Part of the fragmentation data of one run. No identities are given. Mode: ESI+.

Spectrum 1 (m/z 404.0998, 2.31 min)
404.1021	100
393.9617	3
320.9624	4
236.9493	3
230.0654	7
230.0323	4
229.0700	9
228.0674	36
214.0513	3
209.1211	4
181.0651	5
163.0889	4
163.0693	8
120.0054	3

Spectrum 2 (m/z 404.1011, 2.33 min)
404.1004	100
245.0955	3
229.0699	8
228.0686	75
226.0835	3
211.0768	3
210.0588	3
198.0755	3
183.1132	2
180.1111	2
167.0529	2
163.9735	3
157.0465	2
151.0589	2

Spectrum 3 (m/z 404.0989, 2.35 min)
404.1018	100
360.0810	4
352.9795	5
332.0776	5
329.9178	4
252.9978	4
231.0702	5
229.0735	7
228.0647	27
226.1411	4
210.0586	4
163.0714	7
150.0484	4
115.0462	6

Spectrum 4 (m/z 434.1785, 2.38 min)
434.1809	100
410.9742	5
374.9939	4
356.8166	6
258.1432	9
240.1384	5
213.1347	5
204.9151	4
200.1136	8
199.1076	20
181.1000	4
177.0591	4
157.0644	5
129.0666	4

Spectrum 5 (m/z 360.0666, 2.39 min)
317.1051	36
273.1102	48
232.0539	19
230.0689	100
196.0816	36
184.0406	80
182.0798	28
182.0572	48
181.0558	25
163.0717	45
151.0913	26
150.0868	22
138.0885	18
120.0748	33

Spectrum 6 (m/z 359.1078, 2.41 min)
359.1107	100
280.9064	8
280.1698	69
230.0651	15
223.1069	7
216.0553	10
199.0173	10
196.0806	10
187.0818	9
182.0634	10
167.1137	7
163.0740	19
152.0993	7
132.0998	8

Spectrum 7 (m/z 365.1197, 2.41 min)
344.0165	47
328.0663	47
324.9691	44
320.0277	44
315.9389	42
297.1642	51
259.1425	53
247.0457	58
243.0914	100
201.1209	60
185.0906	51
173.1189	55
166.0408	51
135.1104	49

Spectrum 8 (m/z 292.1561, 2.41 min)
292.1566	100
274.2019	11
273.1226	14
250.9206	12
248.9917	10
245.9479	11
243.1447	12
233.1136	11
231.1624	10
191.1429	9
167.0975	14
159.0544	14
131.0484	8
103.0509	33

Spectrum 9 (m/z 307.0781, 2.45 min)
305.1359	8
286.0006	10
265.8909	10
231.0202	6
200.0202	8
199.0205	100
194.8999	6
188.0088	6
180.9891	7
174.0104	6
138.0235	5
131.0427	5
129.0352	6
107.0633	10

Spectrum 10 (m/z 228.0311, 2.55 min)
228.0326	100
223.1348	7
216.0661	9
212.0293	20
211.0861	6
211.0322	7
210.0207	41
181.9551	8
180.0640	14
164.9669	5
163.9439	5
160.9806	5
159.9652	10
157.0299	5

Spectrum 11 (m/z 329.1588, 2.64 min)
329.1625	90
314.1462	31
312.2013	34
312.1519	38
283.1659	31
277.0721	35
217.1906	40
193.0560	35
169.1156	31
155.0648	36
151.1131	52
149.0553	100
133.1154	43
123.1106	31

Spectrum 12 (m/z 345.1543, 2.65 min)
345.1496	100
311.1194	27
302.1073	19
297.1011	17
294.0723	18
282.0946	19
265.1488	22
238.0963	22
181.1475	24
163.0711	57
153.1124	15
137.1311	17
105.0282	42
84.0381	19

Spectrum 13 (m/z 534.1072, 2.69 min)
534.1063	100
529.7122	11
475.1617	12
360.0695	10
358.0791	12
343.0869	11
342.0617	19
341.0682	28
340.0621	31
337.1003	12
318.9377	10
299.0411	10
263.1169	16
109.0359	11

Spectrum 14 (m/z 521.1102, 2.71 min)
521.1064	100
519.1080	10
518.1107	14
491.4799	8
450.4362	7
423.0114	7
377.9705	9
347.0719	25
346.0884	9
345.0757	19
344.0820	8
331.0217	8
247.0988	7
234.0529	14

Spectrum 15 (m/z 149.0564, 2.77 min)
149.0547	100
138.9791	7
137.0417	9

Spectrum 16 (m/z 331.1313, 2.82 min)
331.1306	100
316.1035	6
298.1541	3
297.1484	2
283.1696	2
283.1279	4
273.1562	4
258.1313	2
168.1000	3
153.1231	2
150.0918	2
150.0680	2
149.0553	16
141.1253	3

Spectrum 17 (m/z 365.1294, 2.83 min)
338.6515	26
238.1156	31
205.1201	24
198.0395	32
184.0974	35
177.0353	28
170.0450	32
168.0990	37
167.0926	25
166.0835	61
153.1245	67
152.0877	32
150.0868	100
93.0635	24

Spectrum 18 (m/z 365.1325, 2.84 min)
365.1362	100
311.1487	7
260.1468	6
256.0363	6
214.0528	11
184.1019	11
182.0803	5
168.1020	9
166.1101	8
164.0543	6
154.0438	5
152.0838	20
150.0779	7
135.1131	8

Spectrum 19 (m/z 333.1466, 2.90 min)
333.1493	71
331.1911	9
331.1301	100
298.1484	8
259.1350	7
249.0263	7
213.1251	9
195.0116	7
182.0639	31
152.0894	16
151.0963	14
150.0926	14
149.0555	88
79.0437	9

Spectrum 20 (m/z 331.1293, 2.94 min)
331.1287	100
316.1072	7
299.1485	5
298.1456	3
283.1231	4
271.1481	5
267.1033	2
255.1617	2
219.9949	2
196.9887	2
159.0782	2
149.0555	14
109.0978	2
85.0204	4

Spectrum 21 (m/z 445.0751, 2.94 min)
379.7248	11
374.3838	9
365.1761	8
365.1152	35
301.1704	10
268.0858	11
247.1089	15
237.1357	9
183.0671	16
182.0610	100
152.0970	8
151.0953	20
136.0669	10
99.9789	8

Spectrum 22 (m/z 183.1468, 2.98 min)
183.1496	62
178.9899	12
168.0143	7
161.0948	6
159.9657	11
157.1390	15
156.1349	100
153.0231	7
148.9731	5
141.9535	20
140.9475	8
125.9620	8
97.9640	6
84.9521	5

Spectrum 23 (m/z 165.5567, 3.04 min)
156.9522	47
155.0465	87
148.0722	91
145.0425	51
143.9965	96
143.9541	45
130.0630	75
126.0611	93
125.9837	95
125.0547	75
85.0357	55
84.9550	100
81.0637	42
81.0390	45

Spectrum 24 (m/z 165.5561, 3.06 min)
162.0023	57
157.0407	54
151.0358	54
149.0756	43
148.0894	72
148.0416	41
147.0627	63
137.0616	100
125.0502	48
125.0173	46
116.9915	46
107.0418	70
103.0219	56
102.9653	41

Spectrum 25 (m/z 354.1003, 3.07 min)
354.1006	91
323.1143	4
285.0936	4
276.1519	5
275.1475	11
274.1413	100
256.1252	4
246.8552	4
201.0497	4
189.0515	37
182.0552	4
161.0594	5
152.1044	5
133.0604	4

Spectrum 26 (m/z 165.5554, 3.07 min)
164.0251	96
146.0573	67
125.9892	70
124.0836	100

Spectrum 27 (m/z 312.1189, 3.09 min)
312.1199	100
310.2003	50
271.9825	4
269.0861	4
253.1468	7
251.1294	10
248.8976	5
230.0639	3
229.0619	3
149.0582	23
133.0929	3
123.1094	6
85.0964	3
85.0217	33

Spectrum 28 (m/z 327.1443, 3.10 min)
327.1465	18
325.1935	100
309.1326	27
295.1402	39
294.1348	27
285.0346	17
251.9650	21
209.0817	17
171.0797	21
167.0255	17
151.1076	29
123.1130	73
113.0147	23
81.0631	26

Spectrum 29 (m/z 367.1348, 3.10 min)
367.1362	90
365.1338	100
349.1293	20
331.1215	7
326.4047	10
324.0004	13
308.0203	14
287.1317	12
244.9232	6
233.1295	6
191.1068	24
169.1240	13
155.9871	9
125.0985	12

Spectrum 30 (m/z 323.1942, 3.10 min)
323.1960	100
321.1685	7
309.0312	7
299.9710	8
291.1297	7
287.2115	10
277.1022	9
249.0981	7
236.7682	7
227.1415	10
216.0126	7
215.1344	7
211.1372	9
75.0895	7

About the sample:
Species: Homo sapiens
Mass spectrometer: maXis
This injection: material: urine; clinical group: healthy
Study: DrugMetabolism
Repository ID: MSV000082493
